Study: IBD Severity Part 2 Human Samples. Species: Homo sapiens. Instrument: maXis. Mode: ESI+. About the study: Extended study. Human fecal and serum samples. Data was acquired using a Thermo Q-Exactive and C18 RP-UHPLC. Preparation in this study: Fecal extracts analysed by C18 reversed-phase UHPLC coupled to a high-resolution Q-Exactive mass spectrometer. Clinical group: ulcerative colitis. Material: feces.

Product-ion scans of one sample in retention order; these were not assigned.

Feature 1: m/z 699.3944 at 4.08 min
89.061, int 15
95.051, int 15
133.087, int 36
305.161, int 14
375.200, int 16
415.250, int 13
424.896, int 13
622.031, int 16
644.019, int 80
647.342, int 13
696.369, int 100
696.872, int 45
697.379, int 41
697.872, int 26

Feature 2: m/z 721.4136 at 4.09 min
89.060, int 22
133.086, int 56
199.096, int 22
239.152, int 22
718.380, int 100
718.891, int 43
719.386, int 21

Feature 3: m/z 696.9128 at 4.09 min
89.060, int 100
131.068, int 63
133.086, int 82
177.116, int 63
371.231, int 47

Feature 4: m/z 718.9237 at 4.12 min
133.085, int 100
177.111, int 64
199.098, int 33
221.147, int 26
243.123, int 33
283.171, int 27
287.147, int 44
645.347, int 26
710.904, int 35

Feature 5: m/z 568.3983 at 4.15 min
129.069, int 13
173.059, int 8
187.075, int 14
189.127, int 8
190.087, int 9
217.122, int 44
218.127, int 8
229.122, int 37
230.129, int 10
235.132, int 14
246.149, int 56
247.156, int 15
264.161, int 100
265.163, int 17

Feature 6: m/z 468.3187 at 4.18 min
110.070, int 16
174.090, int 6
271.143, int 6
337.056, int 5
343.168, int 6
344.173, int 100
345.174, int 24
346.177, int 6
396.366, int 5
432.121, int 14
450.139, int 7

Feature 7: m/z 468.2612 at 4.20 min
110.069, int 13
131.001, int 5
156.081, int 9
212.131, int 5
269.231, int 7
271.146, int 18
343.166, int 19
344.173, int 100
345.178, int 58
364.742, int 6
432.123, int 23
450.128, int 9
451.144, int 8
468.255, int 7

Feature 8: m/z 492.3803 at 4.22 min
100.076, int 2
109.098, int 2
110.059, int 1
128.072, int 18
129.074, int 2
163.025, int 2
173.132, int 2
281.230, int 2
299.235, int 6
405.082, int 1
474.358, int 100
475.362, int 35
476.362, int 4
477.365, int 1

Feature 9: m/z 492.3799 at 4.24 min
92.982, int 5
105.070, int 8
128.071, int 30
146.031, int 5
161.139, int 6
180.104, int 7
277.077, int 5
299.235, int 9
325.109, int 6
415.204, int 5
474.358, int 100
475.364, int 27
476.149, int 6

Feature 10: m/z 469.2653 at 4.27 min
156.080, int 9
166.084, int 10
180.104, int 7
278.164, int 7
306.048, int 6
344.172, int 10
345.182, int 100
346.181, int 18
419.186, int 7
432.124, int 7
447.106, int 9
450.132, int 8
453.169, int 11
467.248, int 10

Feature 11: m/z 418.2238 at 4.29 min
107.073, int 10
120.081, int 9
203.035, int 5
234.123, int 7
235.122, int 10
249.142, int 7
268.100, int 5
294.137, int 100
295.142, int 39
325.013, int 4
358.860, int 4

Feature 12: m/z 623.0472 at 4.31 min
180.102, int 10
331.955, int 8
351.959, int 7
353.957, int 6
393.972, int 15
413.976, int 15
415.973, int 10
455.988, int 18
457.983, int 5
475.993, int 20
477.990, int 34
540.005, int 100
541.010, int 13
558.019, int 33

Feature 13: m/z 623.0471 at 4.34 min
125.992, int 5
180.102, int 6
331.953, int 8
351.959, int 9
393.971, int 17
413.977, int 12
415.973, int 12
455.990, int 18
457.981, int 7
475.994, int 17
477.989, int 35
540.006, int 100
541.009, int 15
558.016, int 37

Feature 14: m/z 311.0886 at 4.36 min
65.039, int 5
80.050, int 5
92.050, int 30
108.045, int 55
127.050, int 7
141.054, int 7
154.062, int 15
155.068, int 6
156.011, int 22
156.077, int 100
157.080, int 6
173.059, int 8
218.024, int 6
245.105, int 7

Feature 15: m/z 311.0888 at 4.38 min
65.039, int 6
80.050, int 4
92.050, int 49
108.045, int 66
127.050, int 6
141.054, int 11
154.062, int 13
155.069, int 4
156.012, int 25
156.077, int 100
157.081, int 6
173.059, int 12
218.022, int 7
245.105, int 8

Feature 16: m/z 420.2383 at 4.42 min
79.055, int 5
83.087, int 6
126.092, int 6
172.115, int 4
189.024, int 8
207.034, int 9
221.109, int 9
235.124, int 14
262.984, int 4
280.995, int 4
295.145, int 100
296.148, int 15
297.140, int 5
379.058, int 8

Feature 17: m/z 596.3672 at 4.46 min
89.060, int 8
133.086, int 5
144.077, int 6
303.169, int 6
343.166, int 12
344.172, int 30
345.183, int 63
346.182, int 8
468.251, int 10
469.254, int 5
470.265, int 100
471.266, int 29
472.272, int 7
594.335, int 5

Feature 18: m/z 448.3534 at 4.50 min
100.076, int 4
107.086, int 1
128.071, int 30
129.075, int 2
156.100, int 2
161.134, int 7
255.213, int 4
256.217, int 1
273.220, int 5
274.224, int 1
412.319, int 2
430.332, int 100
431.336, int 31
432.337, int 3

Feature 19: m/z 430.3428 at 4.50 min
110.099, int 13
128.071, int 100
130.075, int 16
133.100, int 14
134.925, int 12
140.105, int 14
156.101, int 19
159.116, int 13
161.137, int 25
162.136, int 19
255.210, int 15
256.222, int 18
273.221, int 13
340.935, int 15

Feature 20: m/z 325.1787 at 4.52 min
109.044, int 100
110.046, int 10
116.049, int 10
129.069, int 6
166.064, int 19
221.063, int 11
222.069, int 8
227.074, int 12
234.072, int 39
235.088, int 10
242.098, int 6
246.069, int 7
247.080, int 20
262.102, int 30

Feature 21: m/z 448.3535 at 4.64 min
100.077, int 6
128.069, int 10
135.115, int 6
161.136, int 12
272.210, int 5
273.222, int 12
299.142, int 8
428.315, int 38
429.323, int 16
430.333, int 100
431.334, int 39
432.334, int 10

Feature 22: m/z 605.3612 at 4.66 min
89.060, int 20
90.065, int 10
102.068, int 19
124.079, int 10
133.087, int 39
144.076, int 17
146.094, int 7
180.102, int 17
188.103, int 8
221.113, int 8
303.171, int 100
304.177, int 14
482.236, int 8
555.250, int 8

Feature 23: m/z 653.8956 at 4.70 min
80.055, int 17
89.060, int 43
102.068, int 19
124.081, int 42
133.086, int 100
155.099, int 20
166.090, int 20
168.107, int 37
175.090, int 16
177.115, int 49
188.102, int 19
190.118, int 16
199.126, int 15
232.130, int 13

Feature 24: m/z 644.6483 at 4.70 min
80.055, int 17
87.044, int 15
89.060, int 57
102.068, int 39
124.081, int 21
131.069, int 15
133.085, int 100
144.078, int 27
146.093, int 29
155.099, int 29
166.092, int 15
177.110, int 65
188.107, int 23
221.140, int 15

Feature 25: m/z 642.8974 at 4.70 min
87.045, int 20
89.061, int 56
102.068, int 12
124.081, int 30
131.068, int 13
133.085, int 100
146.092, int 23
168.107, int 13
177.113, int 61
188.100, int 25
221.139, int 12
232.129, int 11
602.021, int 13
640.999, int 12

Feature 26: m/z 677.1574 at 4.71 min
89.060, int 36
102.068, int 21
124.081, int 26
133.086, int 100
144.077, int 12
146.094, int 18
155.099, int 14
168.105, int 9
177.113, int 53
188.101, int 13
199.126, int 16
210.117, int 15
221.138, int 16
265.164, int 10

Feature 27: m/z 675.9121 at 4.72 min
87.045, int 20
89.060, int 36
102.069, int 32
124.081, int 54
133.086, int 100
144.077, int 16
146.093, int 30
155.099, int 28
166.089, int 12
168.105, int 12
177.113, int 50
188.103, int 18
221.137, int 23
309.191, int 18

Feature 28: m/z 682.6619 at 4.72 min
87.045, int 16
89.059, int 66
102.069, int 22
124.081, int 14
133.086, int 100
144.078, int 32
155.099, int 27
166.089, int 47
177.113, int 74
188.104, int 20
199.126, int 23
221.122, int 13
221.137, int 14
254.146, int 15

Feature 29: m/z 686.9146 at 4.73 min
89.061, int 54
102.069, int 36
124.081, int 70
133.086, int 100
144.077, int 24
146.094, int 36
155.099, int 26
166.089, int 22
175.094, int 19
177.113, int 82
188.103, int 32
199.125, int 23
210.117, int 18
221.138, int 37

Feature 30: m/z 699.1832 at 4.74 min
89.060, int 40
102.067, int 29
124.082, int 29
133.086, int 100
144.076, int 14
146.094, int 22
155.099, int 21
166.090, int 14
168.107, int 14
177.112, int 44
188.104, int 21
199.126, int 17
210.117, int 18
221.140, int 25

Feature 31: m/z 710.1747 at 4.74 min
89.060, int 55
102.068, int 13
124.080, int 23
133.086, int 100
144.078, int 20
146.093, int 25
166.090, int 29
175.095, int 13
177.112, int 73
188.102, int 29
199.127, int 16
210.116, int 16
221.140, int 29
232.129, int 16

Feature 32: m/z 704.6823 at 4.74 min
87.043, int 15
89.059, int 26
124.081, int 25
133.086, int 100
144.077, int 14
146.093, int 19
155.101, int 14
166.091, int 43
177.113, int 67
188.102, int 18
221.137, int 32
232.128, int 28
254.142, int 26
644.009, int 26

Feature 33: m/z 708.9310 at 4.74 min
89.060, int 36
102.068, int 18
117.092, int 13
124.081, int 33
133.086, int 100
146.094, int 16
155.099, int 11
166.089, int 19
168.109, int 16
175.094, int 11
177.113, int 58
188.103, int 22
199.126, int 19
221.137, int 22

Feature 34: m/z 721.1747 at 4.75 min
89.060, int 53
102.067, int 16
124.081, int 30
133.087, int 100
144.079, int 18
146.094, int 22
166.091, int 28
168.108, int 20
175.091, int 16
177.112, int 54
188.103, int 39
210.119, int 18
221.142, int 18
232.130, int 26

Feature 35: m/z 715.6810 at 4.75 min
89.060, int 61
102.068, int 36
124.082, int 49
133.087, int 100
144.077, int 35
146.094, int 42
155.099, int 33
166.090, int 39
168.107, int 25
177.113, int 69
188.102, int 58
199.122, int 28
210.118, int 27
221.138, int 48

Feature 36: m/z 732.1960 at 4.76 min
87.045, int 12
89.060, int 50
102.068, int 26
124.081, int 27
133.087, int 100
144.076, int 19
146.094, int 24
155.100, int 19
177.112, int 70
188.104, int 19
190.121, int 12
199.126, int 22
210.117, int 15
221.139, int 26

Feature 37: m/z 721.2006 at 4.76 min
89.060, int 35
102.067, int 25
124.082, int 43
133.086, int 100
144.077, int 16
146.093, int 25
155.099, int 19
166.088, int 21
168.107, int 18
177.112, int 68
199.126, int 19
221.137, int 31
243.151, int 14
265.164, int 16

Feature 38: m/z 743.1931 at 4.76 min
89.060, int 65
102.067, int 45
124.080, int 54
133.087, int 100
144.078, int 25
146.093, int 29
166.090, int 34
177.112, int 90
188.103, int 38
199.126, int 34
210.116, int 32
221.138, int 53
243.153, int 31
265.163, int 29

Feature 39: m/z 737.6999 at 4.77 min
89.060, int 35
102.068, int 26
124.081, int 34
133.086, int 100
144.077, int 18
146.094, int 24
155.100, int 16
166.090, int 40
177.111, int 62
188.104, int 28
190.122, int 17
199.123, int 20
210.117, int 19
221.139, int 24

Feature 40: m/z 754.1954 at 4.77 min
89.060, int 36
102.068, int 13
124.081, int 19
133.086, int 100
144.077, int 23
155.099, int 17
166.090, int 39
168.107, int 21
177.113, int 70
188.104, int 21
190.122, int 14
221.137, int 25
232.131, int 16
265.164, int 14

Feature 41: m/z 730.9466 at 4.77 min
87.043, int 16
89.060, int 56
102.069, int 20
124.080, int 28
133.087, int 100
146.093, int 45
166.092, int 17
168.108, int 17
177.113, int 81
188.105, int 16
199.127, int 16
210.118, int 14
221.133, int 12
232.127, int 15

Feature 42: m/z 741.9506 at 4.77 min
89.059, int 50
102.068, int 18
117.092, int 14
124.081, int 23
133.087, int 100
144.078, int 15
146.094, int 16
155.100, int 31
166.091, int 15
168.106, int 14
177.112, int 77
190.120, int 15
199.126, int 22
221.138, int 16

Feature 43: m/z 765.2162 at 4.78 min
87.045, int 18
89.060, int 76
102.068, int 28
124.081, int 24
133.086, int 100
144.078, int 14
146.094, int 27
155.100, int 24
166.091, int 26
177.113, int 53
188.103, int 18
199.127, int 19
221.139, int 34
232.130, int 17

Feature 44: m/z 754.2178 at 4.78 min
89.060, int 29
102.067, int 15
117.092, int 14
124.080, int 30
133.087, int 100
146.094, int 25
155.099, int 29
168.107, int 15
177.113, int 59
178.114, int 11
190.119, int 15
199.126, int 19
221.139, int 25
243.153, int 11

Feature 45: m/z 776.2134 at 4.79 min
89.060, int 45
117.091, int 20
124.081, int 36
133.086, int 100
144.078, int 26
146.094, int 24
155.100, int 23
166.092, int 30
177.113, int 77
188.104, int 28
199.127, int 26
221.139, int 48
232.131, int 23
254.144, int 17

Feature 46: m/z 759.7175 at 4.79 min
89.060, int 40
133.086, int 100
146.095, int 17
166.091, int 39
168.106, int 22
175.096, int 22
177.112, int 71
188.104, int 32
190.121, int 18
199.126, int 18
221.141, int 30
232.132, int 23
254.140, int 18
265.166, int 26

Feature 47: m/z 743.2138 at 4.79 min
87.046, int 8
89.060, int 28
102.067, int 11
117.091, int 10
124.081, int 18
133.086, int 100
146.094, int 20
155.098, int 12
168.107, int 11
177.113, int 44
212.134, int 7
221.140, int 19
243.146, int 8
644.014, int 11

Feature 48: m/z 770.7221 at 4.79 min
89.061, int 43
102.067, int 28
124.081, int 25
133.086, int 100
146.094, int 26
166.091, int 30
175.094, int 18
177.113, int 83
188.102, int 28
199.125, int 21
210.118, int 20
221.139, int 20
232.131, int 22
254.142, int 21

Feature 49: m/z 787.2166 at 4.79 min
89.059, int 60
102.068, int 26
117.093, int 20
124.081, int 23
133.086, int 100
144.079, int 17
146.096, int 23
155.098, int 18
166.091, int 20
168.109, int 21
177.112, int 95
188.105, int 33
221.139, int 46
232.130, int 27

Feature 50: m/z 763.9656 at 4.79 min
89.060, int 40
102.067, int 21
117.091, int 20
124.081, int 25
133.086, int 100
146.094, int 23
155.098, int 32
166.091, int 12
168.106, int 12
177.112, int 70
199.126, int 23
221.139, int 39
232.130, int 15
397.242, int 14

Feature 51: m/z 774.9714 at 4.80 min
89.060, int 37
102.067, int 23
124.081, int 24
133.086, int 100
146.093, int 26
155.099, int 26
157.087, int 13
166.091, int 19
175.097, int 15
177.112, int 74
188.104, int 13
199.124, int 21
221.140, int 32
265.164, int 15

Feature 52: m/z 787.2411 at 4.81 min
89.061, int 50
102.068, int 12
124.081, int 29
133.086, int 100
146.094, int 17
155.098, int 23
168.109, int 19
175.096, int 18
177.113, int 85
199.125, int 32
212.136, int 10
221.138, int 32
243.149, int 16
265.165, int 12

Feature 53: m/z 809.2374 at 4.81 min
89.060, int 32
124.081, int 23
133.087, int 100
146.093, int 28
155.100, int 22
166.091, int 16
175.096, int 14
177.113, int 78
188.104, int 15
199.127, int 21
210.117, int 16
221.139, int 24
232.131, int 15
265.163, int 16

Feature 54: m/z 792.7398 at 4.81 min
89.061, int 57
124.081, int 17
133.086, int 100
144.076, int 34
146.093, int 20
155.099, int 28
166.090, int 28
168.106, int 21
177.113, int 60
188.103, int 27
221.141, int 34
232.130, int 17
265.163, int 18
309.187, int 16

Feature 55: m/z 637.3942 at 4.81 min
80.055, int 14
89.060, int 54
102.068, int 34
124.081, int 42
133.086, int 100
144.077, int 16
146.094, int 27
155.100, int 18
166.090, int 17
168.106, int 13
177.112, int 56
188.103, int 14
199.126, int 11
221.140, int 19

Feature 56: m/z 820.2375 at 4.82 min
89.060, int 73
124.080, int 20
133.085, int 100
146.094, int 26
155.100, int 33
166.090, int 23
168.107, int 36
177.113, int 97
188.106, int 20
190.120, int 20
199.126, int 36
221.138, int 40
243.150, int 28
265.163, int 22

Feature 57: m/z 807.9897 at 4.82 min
89.060, int 49
102.066, int 20
117.092, int 20
124.079, int 20
133.086, int 96
146.093, int 35
155.099, int 17
177.113, int 100
190.122, int 17
199.125, int 21
219.122, int 20
221.137, int 48
243.151, int 22
265.166, int 27

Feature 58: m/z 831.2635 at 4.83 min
87.044, int 24
89.060, int 31
102.069, int 14
117.089, int 12
124.081, int 28
131.069, int 12
133.085, int 100
146.093, int 25
155.099, int 29
166.091, int 18
168.107, int 14
177.112, int 85
199.125, int 24
221.139, int 40

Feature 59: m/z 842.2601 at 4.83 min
87.046, int 17
89.060, int 58
102.068, int 19
124.081, int 30
131.072, int 15
133.086, int 100
155.099, int 30
166.091, int 17
177.112, int 99
199.125, int 29
221.137, int 59
232.127, int 15
243.149, int 17
263.147, int 15

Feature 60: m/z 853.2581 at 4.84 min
89.059, int 30
117.090, int 11
133.086, int 100
144.078, int 14
146.094, int 20
155.099, int 20
175.097, int 14
177.112, int 86
199.125, int 22
210.115, int 11
221.139, int 29
243.150, int 27
265.164, int 18
309.190, int 11

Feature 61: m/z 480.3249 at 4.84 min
73.029, int 9
80.054, int 11
89.059, int 19
102.068, int 17
124.081, int 18
131.058, int 8
133.086, int 23
137.064, int 9
155.101, int 12
174.071, int 12
177.112, int 25
382.346, int 100
383.191, int 7
383.350, int 27

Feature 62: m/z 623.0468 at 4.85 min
89.060, int 7
207.053, int 5
289.945, int 6
331.954, int 7
351.962, int 9
393.970, int 18
413.976, int 11
415.974, int 14
455.988, int 18
475.992, int 18
477.988, int 34
540.006, int 100
541.011, int 12
558.017, int 27

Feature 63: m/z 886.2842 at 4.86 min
89.061, int 21
117.090, int 11
124.079, int 12
133.087, int 100
155.101, int 12
161.116, int 12
175.096, int 11
177.113, int 58
190.120, int 12
199.124, int 21
221.139, int 36
232.128, int 12
243.152, int 24
397.244, int 10

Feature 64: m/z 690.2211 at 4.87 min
87.045, int 14
89.060, int 46
102.068, int 18
117.092, int 14
124.081, int 41
133.086, int 100
144.077, int 20
146.094, int 25
155.099, int 28
166.090, int 20
177.112, int 57
188.105, int 15
190.121, int 15
199.126, int 25

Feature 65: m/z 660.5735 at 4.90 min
89.059, int 62
102.067, int 30
124.080, int 35
133.085, int 100
144.076, int 30
146.093, int 24
155.097, int 15
166.089, int 29
177.111, int 60
188.103, int 28
210.116, int 16
221.137, int 23
232.128, int 17
254.141, int 15

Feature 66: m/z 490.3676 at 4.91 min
121.062, int 8
161.096, int 7
161.131, int 19
255.211, int 20
273.220, int 59
274.225, int 17
383.291, int 28
384.294, int 14
412.319, int 39
413.318, int 15
430.328, int 100
431.332, int 36
472.340, int 16
487.357, int 9

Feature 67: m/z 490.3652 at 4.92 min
100.076, int 7
121.065, int 14
161.133, int 32
165.091, int 12
255.211, int 28
273.221, int 64
274.227, int 16
383.295, int 28
384.298, int 15
412.320, int 36
413.322, int 13
430.333, int 100
431.336, int 33
472.341, int 12

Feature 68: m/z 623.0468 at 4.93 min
87.046, int 6
89.060, int 12
124.080, int 6
133.086, int 14
351.958, int 9
393.970, int 17
413.979, int 9
415.970, int 10
455.989, int 13
475.993, int 19
477.989, int 36
540.005, int 100
541.011, int 15
558.016, int 28

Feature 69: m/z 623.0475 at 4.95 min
80.055, int 10
89.060, int 21
133.086, int 18
177.112, int 14
393.970, int 17
413.977, int 13
415.975, int 10
455.990, int 23
457.984, int 8
475.993, int 20
477.992, int 40
540.006, int 100
541.007, int 14
558.016, int 45

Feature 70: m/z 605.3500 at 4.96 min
80.055, int 16
89.061, int 47
102.068, int 46
124.081, int 32
133.086, int 100
144.076, int 18
146.094, int 27
155.101, int 9
166.090, int 23
175.096, int 10
177.112, int 52
188.104, int 21
221.138, int 24
254.141, int 18

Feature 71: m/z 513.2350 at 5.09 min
252.036, int 3
387.167, int 4
403.165, int 11
431.162, int 99
432.162, int 29
433.179, int 11
449.170, int 31
450.179, int 7
477.202, int 100
478.204, int 23
479.209, int 8
495.213, int 66
496.213, int 23
497.215, int 3

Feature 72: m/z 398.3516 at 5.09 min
98.098, int 58
133.967, int 63
154.961, int 56
206.933, int 100
214.017, int 55
270.081, int 57

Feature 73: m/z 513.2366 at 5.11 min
175.114, int 6
403.176, int 9
404.172, int 8
416.831, int 5
431.163, int 100
432.165, int 25
433.176, int 8
449.171, int 27
450.169, int 11
477.205, int 67
478.204, int 24
495.212, int 83
496.215, int 25
497.218, int 5

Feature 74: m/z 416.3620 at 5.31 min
80.945, int 22
90.976, int 25
107.086, int 32
119.085, int 26
126.128, int 29
135.120, int 42
149.136, int 29
158.929, int 23
161.132, int 64
255.214, int 62
256.215, int 25
273.222, int 54
398.344, int 100
399.346, int 32

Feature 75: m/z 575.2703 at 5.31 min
250.103, int 14
276.119, int 5
292.153, int 25
362.151, int 7
380.166, int 18
381.171, int 5
404.202, int 5
422.216, int 10
423.221, int 10
440.225, int 100
441.228, int 48
442.229, int 8
466.210, int 9
467.195, int 4

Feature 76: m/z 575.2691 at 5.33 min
250.104, int 26
251.109, int 6
276.120, int 13
292.151, int 31
293.153, int 11
362.156, int 11
380.169, int 25
398.177, int 9
404.206, int 7
422.214, int 20
423.218, int 6
440.224, int 100
441.226, int 28
466.203, int 14

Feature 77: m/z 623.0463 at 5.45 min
204.973, int 5
289.943, int 5
331.953, int 10
351.961, int 9
353.956, int 6
393.974, int 17
413.978, int 14
415.973, int 17
455.988, int 15
475.993, int 26
477.989, int 45
540.006, int 100
541.007, int 17
558.017, int 36

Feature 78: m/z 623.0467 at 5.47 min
289.946, int 5
331.954, int 6
393.970, int 17
395.966, int 5
413.975, int 12
415.974, int 12
455.987, int 17
457.983, int 8
475.993, int 18
477.990, int 35
478.989, int 4
540.007, int 100
541.010, int 15
558.016, int 32

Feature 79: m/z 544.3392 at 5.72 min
157.102, int 18
185.135, int 17
187.147, int 15
199.148, int 24
211.146, int 16
213.164, int 20
227.142, int 20
236.092, int 36
283.204, int 14
319.240, int 41
337.252, int 56
338.258, int 27
490.296, int 100
491.299, int 25

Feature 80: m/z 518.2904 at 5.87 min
383.863, int 4
395.226, int 23
396.225, int 5
413.238, int 62
414.239, int 32
431.248, int 100
432.249, int 18
449.258, int 55
450.260, int 7
451.259, int 4
467.273, int 4
495.271, int 4

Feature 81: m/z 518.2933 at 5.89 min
395.224, int 20
396.228, int 6
413.237, int 76
414.244, int 19
415.247, int 6
431.249, int 100
432.244, int 16
435.251, int 5
449.258, int 60
450.259, int 8
467.270, int 12
477.249, int 6
495.262, int 8
496.269, int 5

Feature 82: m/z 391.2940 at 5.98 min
107.086, int 29
121.101, int 18
145.101, int 100
147.116, int 33
149.133, int 29
159.117, int 34
199.148, int 29
201.165, int 32
213.164, int 23
215.179, int 31
309.258, int 85
310.259, int 22
337.252, int 21
355.262, int 30

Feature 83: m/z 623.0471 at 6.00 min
329.956, int 5
331.956, int 7
351.960, int 5
353.958, int 6
393.971, int 14
413.977, int 10
415.972, int 12
455.988, int 17
475.994, int 17
477.990, int 37
478.988, int 6
540.005, int 100
541.008, int 15
558.015, int 34

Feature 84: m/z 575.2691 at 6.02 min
250.104, int 17
276.118, int 8
292.153, int 21
294.165, int 6
306.127, int 5
380.166, int 11
381.169, int 5
422.211, int 11
423.220, int 6
440.226, int 100
441.227, int 31
442.227, int 4
466.205, int 26
467.205, int 7

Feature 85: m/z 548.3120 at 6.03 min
186.137, int 20
266.870, int 20
470.841, int 22
488.278, int 20
512.282, int 68
513.283, int 24
530.284, int 100
531.294, int 40
532.297, int 24

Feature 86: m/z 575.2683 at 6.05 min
250.104, int 11
276.121, int 13
292.149, int 23
293.154, int 8
380.168, int 16
392.863, int 6
404.210, int 6
413.837, int 6
422.213, int 29
425.159, int 7
440.222, int 100
441.229, int 24
466.205, int 23
467.203, int 6

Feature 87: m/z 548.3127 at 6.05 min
512.281, int 100
530.288, int 99

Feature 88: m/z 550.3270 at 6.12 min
147.116, int 1
201.164, int 2
236.088, int 2
339.265, int 2
492.317, int 2
504.292, int 2
514.296, int 5
515.293, int 5
530.261, int 2
532.235, int 2
532.304, int 100
533.309, int 34
534.310, int 9
548.270, int 6

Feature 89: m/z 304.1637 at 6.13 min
79.054, int 3
93.070, int 8
95.086, int 11
106.087, int 10
107.088, int 5
109.102, int 4
121.101, int 4
147.119, int 5
148.119, int 3
266.137, int 4
275.141, int 4
284.295, int 21
293.151, int 8
302.304, int 100

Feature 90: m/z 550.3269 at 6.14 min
218.071, int 1
229.159, int 2
321.256, int 1
396.208, int 1
492.307, int 4
493.313, int 1
514.294, int 8
515.303, int 3
522.284, int 2
530.247, int 4
532.304, int 100
533.306, int 28
534.307, int 7
548.267, int 5

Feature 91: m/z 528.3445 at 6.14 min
121.101, int 23
135.118, int 20
147.116, int 39
161.133, int 24
201.163, int 21
211.148, int 26
215.179, int 51
229.157, int 20
236.093, int 64
243.173, int 22
321.258, int 31
339.267, int 66
492.310, int 100
493.312, int 29
